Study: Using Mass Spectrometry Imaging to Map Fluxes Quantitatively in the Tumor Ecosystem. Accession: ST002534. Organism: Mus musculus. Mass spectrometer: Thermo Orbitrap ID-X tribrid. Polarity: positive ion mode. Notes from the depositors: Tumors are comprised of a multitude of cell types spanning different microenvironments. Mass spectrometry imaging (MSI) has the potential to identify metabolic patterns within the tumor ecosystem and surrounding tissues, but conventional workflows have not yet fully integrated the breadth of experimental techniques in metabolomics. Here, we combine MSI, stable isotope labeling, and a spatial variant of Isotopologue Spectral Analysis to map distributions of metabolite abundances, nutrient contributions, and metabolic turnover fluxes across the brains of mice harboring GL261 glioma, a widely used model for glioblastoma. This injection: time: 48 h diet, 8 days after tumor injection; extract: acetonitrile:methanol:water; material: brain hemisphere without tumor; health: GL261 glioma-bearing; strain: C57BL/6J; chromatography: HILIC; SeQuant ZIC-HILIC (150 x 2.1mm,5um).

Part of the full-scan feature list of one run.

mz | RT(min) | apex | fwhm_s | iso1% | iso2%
114.091 | 8.47 | 9.0e3 | 19 | - | -
100.076 | 8.47 | 7.1e3 | 19 | - | -
88.076 | 8.47 | 6.5e3 | 17 | - | -
113.071 | 8.47 | 4.3e3 | 15 | - | -
141.051 | 8.47 | 4.0e3 | 23 | - | -
621.569 | 8.47 | 3.1e3 | 10 | - | -
365.207 | 8.47 | 2.4e3 | 17 | - | -
75.010 | 8.47 | 2.4e3 | 19 | - | -
91.029 | 8.50 | 6.7e4 | 10 | - | -
138.091 | 8.50 | 1.8e4 | 61 | - | -
259.021 | 8.50 | 1.2e4 | 10 | - | -
83.060 | 8.50 | 1.2e4 | 27 | - | -
112.050 | 8.50 | 1.0e4 | 10 | - | -
115.087 | 8.50 | 7.7e3 | 42 | - | -
113.107 | 8.50 | 7.2e3 | 11 | - | -
131.118 | 8.50 | 6.9e3 | 10 | - | -
116.143 | 8.50 | 6.8e3 | 13 | - | -
95.060 | 8.50 | 6.1e3 | 8 | - | -
97.991 | 8.50 | 4.5e3 | 37 | - | -
99.055 | 8.50 | 4.5e3 | 27 | - | -
109.076 | 8.50 | 3.8e3 | 15 | - | -
619.996 | 8.53 | 5.3e4 | 10 | 11 | -
795.959 | 8.53 | 1.1e4 | 10 | - | -
190.107 | 8.53 | 1.1e4 | 21 | - | -
86.060 | 8.53 | 1.0e4 | 8 | - | -
152.057 | 8.53 | 9.5e3 | 13 | - | -
466.013 | 8.53 | 8.3e3 | 8 | - | -
255.945 | 8.53 | 8.2e3 | 42 | - | -
116.071 | 8.53 | 6.5e3 | 35 | - | -
641.978 | 8.53 | 5.8e3 | 8 | - | -
103.131 | 8.53 | 5.5e3 | 41 | - | -
72.081 | 8.53 | 5.3e3 | 23 | - | -
100.112 | 8.53 | 4.4e3 | 23 | - | -
90.021 | 8.53 | 3.1e3 | 50 | - | -
198.149 | 8.53 | 2.9e3 | 17 | - | -
180.044 | 8.53 | 2.7e3 | 21 | - | -
108.068 | 8.53 | 2.5e3 | 40 | - | -
167.154 | 8.53 | 2.4e3 | 37 | - | -
111.080 | 8.53 | 2.4e3 | 33 | - | -
444.022 | 8.56 | 2.7e4 | 10 | - | -
606.084 | 8.56 | 2.3e4 | 13 | - | -
92.037 | 8.56 | 1.9e4 | 8 | - | -
147.076 | 8.56 | 1.5e4 | 17 | - | -
444.018 | 8.56 | 8.7e3 | 8 | - | -
484.976 | 8.56 | 5.4e3 | 10 | - | -
289.980 | 8.56 | 5.2e3 | 13 | - | -
394.883 | 8.56 | 3.6e3 | 35 | - | -
215.016 | 8.59 | 9.3e3 | 13 | - | -
250.038 | 8.59 | 8.8e3 | 19 | - | -
114.091 | 8.59 | 8.7e3 | 8 | - | -
139.018 | 8.59 | 6.8e3 | 12 | - | -
124.087 | 8.59 | 4.4e3 | 31 | - | -
202.967 | 8.59 | 3.9e3 | 40 | - | -
206.153 | 8.59 | 3.7e3 | 12 | - | -
782.048 | 8.59 | 3.7e3 | 10 | - | -
554.849 | 8.59 | 2.6e3 | 15 | - | -
112.050 | 8.62 | 8.6e3 | 12 | - | -
86.060 | 8.62 | 6.8e3 | 8 | - | -
89.060 | 8.62 | 5.8e3 | 31 | - | -
710.078 | 8.62 | 5.6e3 | 12 | - | -
131.118 | 8.62 | 5.5e3 | 8 | - | -
148.060 | 8.62 | 5.3e3 | 10 | - | -
396.887 | 8.62 | 4.0e3 | 39 | - | -
456.909 | 8.62 | 3.9e3 | 42 | - | -
198.949 | 8.62 | 3.6e3 | 39 | - | -
84.081 | 8.62 | 2.7e3 | 23 | - | -
112.076 | 8.62 | 2.7e3 | 35 | - | -
116.037 | 8.62 | 2.5e3 | 18 | - | -
91.054 | 8.62 | 2.4e3 | 8 | - | -
156.077 | 8.66 | 6.6e4 | 75 | - | -
139.123 | 8.66 | 8.8e3 | 50 | - | -
111.092 | 8.66 | 5.1e3 | 33 | - | -
72.081 | 8.66 | 4.4e3 | 14 | - | -
90.055 | 8.66 | 3.4e3 | 19 | - | -
80.024 | 8.66 | 3.0e3 | 21 | - | -
120.066 | 8.66 | 3.0e3 | 19 | - | -
129.102 | 8.66 | 2.7e3 | 31 | - | -
81.045 | 8.69 | 6.6e4 | 10 | - | -
91.029 | 8.69 | 6.2e4 | 146 | - | -
74.096 | 8.69 | 2.1e4 | 39 | - | -
198.951 | 8.69 | 1.9e4 | 56 | - | -
113.107 | 8.69 | 7.3e3 | 14 | - | -
306.075 | 8.69 | 5.0e3 | 12 | - | -
214.927 | 8.69 | 4.5e3 | 31 | - | -
551.885 | 8.69 | 2.3e3 | 29 | - | -
243.026 | 8.72 | 2.6e3 | 8 | - | -
406.146 | 8.75 | 8.8e3 | 12 | - | -
131.118 | 8.75 | 7.2e3 | 14 | - | -
245.027 | 8.75 | 4.3e3 | 10 | - | -
84.044 | 8.75 | 4.1e3 | 10 | - | -
149.023 | 8.75 | 3.3e3 | 39 | - | -
159.113 | 8.75 | 3.0e3 | 19 | - | -
97.005 | 8.75 | 3.0e3 | 16 | - | -
101.071 | 8.75 | 2.4e3 | 16 | - | -
98.984 | 8.79 | 4.3e4 | 29 | - | -
130.159 | 8.79 | 1.6e4 | 31 | - | -
202.180 | 8.79 | 1.4e4 | 19 | - | -
121.086 | 8.79 | 1.0e4 | 36 | - | -
114.091 | 8.79 | 9.0e3 | 17 | - | -
86.060 | 8.79 | 7.3e3 | 12 | - | -
112.050 | 8.79 | 7.0e3 | 8 | - | -
132.056 | 8.79 | 5.3e3 | 37 | - | -
151.061 | 8.79 | 4.4e3 | 8 | - | -
78.009 | 8.79 | 3.3e3 | 23 | - | -
134.012 | 8.79 | 3.2e3 | 14 | - | -
516.968 | 8.82 | 4.6e4 | 12 | 12 | -
692.932 | 8.82 | 2.1e4 | 10 | - | -
527.034 | 8.82 | 1.3e4 | 10 | - | -
121.966 | 8.82 | 1.0e4 | 29 | - | -
93.045 | 8.82 | 9.4e3 | 14 | - | -
714.914 | 8.82 | 7.9e3 | 10 | - | -
540.913 | 8.82 | 6.3e3 | 10 | - | -
868.895 | 8.82 | 5.2e3 | 10 | - | -
276.195 | 8.82 | 3.5e3 | 37 | - | -
75.100 | 8.82 | 2.4e3 | 33 | - | -
322.993 | 8.85 | 5.8e4 | 10 | - | -
341.003 | 8.85 | 3.4e4 | 12 | - | -
104.105 | 8.85 | 1.9e4 | 10 | - | -
498.957 | 8.85 | 1.3e4 | 10 | - | -
538.950 | 8.85 | 1.0e4 | 12 | - | -
716.877 | 8.85 | 7.7e3 | 12 | - | -
362.985 | 8.85 | 6.9e3 | 10 | - | -
134.118 | 8.85 | 3.8e3 | 19 | - | -
892.840 | 8.85 | 3.1e3 | 10 | - | -
190.067 | 8.85 | 2.5e3 | 18 | - | -
178.975 | 8.88 | 1.6e4 | 27 | - | -
132.075 | 8.88 | 1.5e4 | 8 | - | -
160.097 | 8.88 | 3.6e3 | 17 | - | -
82.048 | 8.88 | 3.1e3 | 31 | - | -
116.143 | 8.92 | 7.2e3 | 58 | - | -
113.107 | 8.92 | 7.0e3 | 27 | - | -
424.102 | 8.95 | 6.7e3 | 8 | - | -
132.102 | 8.95 | 5.6e3 | 27 | - | -
260.197 | 8.98 | 4.1e4 | 13 | 12 | -
353.003 | 8.98 | 1.1e4 | 12 | - | -
816.010 | 8.98 | 7.2e3 | 8 | - | -
371.014 | 8.98 | 5.9e3 | 8 | - | -
89.060 | 8.98 | 5.2e3 | 23 | - | -
662.027 | 8.98 | 4.3e3 | 10 | - | -
640.046 | 9.01 | 3.7e4 | 11 | 16 | -
266.966 | 9.01 | 1.5e4 | 8 | - | -
184.073 | 9.01 | 1.5e4 | 27 | - | -
104.098 | 9.01 | 1.2e4 | 15 | - | -
83.060 | 9.01 | 9.4e3 | 17 | - | -
205.155 | 9.01 | 9.2e3 | 11 | - | -
799.035 | 9.01 | 6.7e3 | 13 | - | -
486.063 | 9.01 | 4.7e3 | 8 | - | -
90.091 | 9.05 | 1.3e4 | 19 | - | -
114.091 | 9.05 | 9.5e3 | 13 | - | -
86.060 | 9.05 | 7.4e3 | 25 | - | -
86.096 | 9.05 | 7.3e3 | 12 | - | -
173.478 | 9.08 | 3.0e4 | 15 | - | -
340.019 | 9.08 | 1.4e4 | 9 | - | -
93.040 | 9.08 | 1.2e4 | 35 | - | -
104.114 | 9.08 | 9.8e3 | 13 | - | -
614.772 | 9.08 | 9.3e3 | 17 | - | -
104.132 | 9.08 | 8.7e3 | 11 | - | -
104.115 | 9.08 | 8.5e3 | 17 | - | -
104.080 | 9.08 | 8.1e3 | 15 | - | -
106.052 | 9.08 | 5.6e3 | 27 | - | -
213.095 | 9.08 | 5.5e3 | 40 | - | -
123.964 | 9.08 | 5.2e3 | 34 | - | -
206.154 | 9.08 | 4.5e3 | 44 | - | -
87.044 | 9.11 | 1.0e4 | 42 | - | -
190.107 | 9.11 | 1.0e4 | 13 | - | -
131.118 | 9.11 | 9.4e3 | 23 | - | -
97.991 | 9.11 | 6.6e3 | 11 | - | -
102.055 | 9.11 | 6.0e3 | 21 | - | -
100.112 | 9.11 | 6.0e3 | 46 | - | -
116.071 | 9.11 | 5.7e3 | 21 | - | -
125.107 | 9.11 | 5.3e3 | 60 | - | -
182.084 | 9.11 | 4.2e3 | 13 | - | -
173.477 | 9.14 | 4.1e4 | 8 | - | -
105.108 | 9.14 | 2.7e4 | 9 | - | -
202.180 | 9.14 | 1.5e4 | 21 | - | -
880.828 | 9.14 | 1.1e4 | 17 | - | -
88.076 | 9.14 | 1.0e4 | 11 | - | -
115.087 | 9.14 | 9.6e3 | 58 | - | -
406.146 | 9.14 | 8.4e3 | 9 | - | -
100.076 | 9.14 | 8.1e3 | 38 | - | -
770.764 | 9.14 | 8.0e3 | 21 | - | -
103.075 | 9.14 | 6.9e3 | 63 | - | -
105.103 | 9.14 | 6.6e3 | 19 | - | -
86.096 | 9.14 | 6.4e3 | 11 | - | -
104.120 | 9.14 | 6.4e3 | 13 | - | -
104.095 | 9.14 | 6.3e3 | 15 | - | -
104.075 | 9.14 | 6.3e3 | 11 | - | -
104.093 | 9.14 | 6.1e3 | 13 | - | -
104.133 | 9.14 | 6.1e3 | 15 | - | -
157.080 | 9.14 | 5.9e3 | 27 | - | -
123.080 | 9.14 | 5.3e3 | 56 | - | -
151.061 | 9.14 | 5.0e3 | 42 | - | -
104.122 | 9.14 | 4.7e3 | 13 | - | -
99.055 | 9.14 | 4.5e3 | 33 | - | -
104.091 | 9.14 | 4.4e3 | 13 | - | -
92.036 | 9.17 | 5.6e4 | 13 | - | -
699.962 | 9.17 | 1.2e4 | 9 | - | -
104.118 | 9.17 | 7.5e3 | 13 | - | -
163.133 | 9.17 | 4.5e3 | 69 | - | -
104.425 | 9.17 | 4.4e3 | 11 | - | -
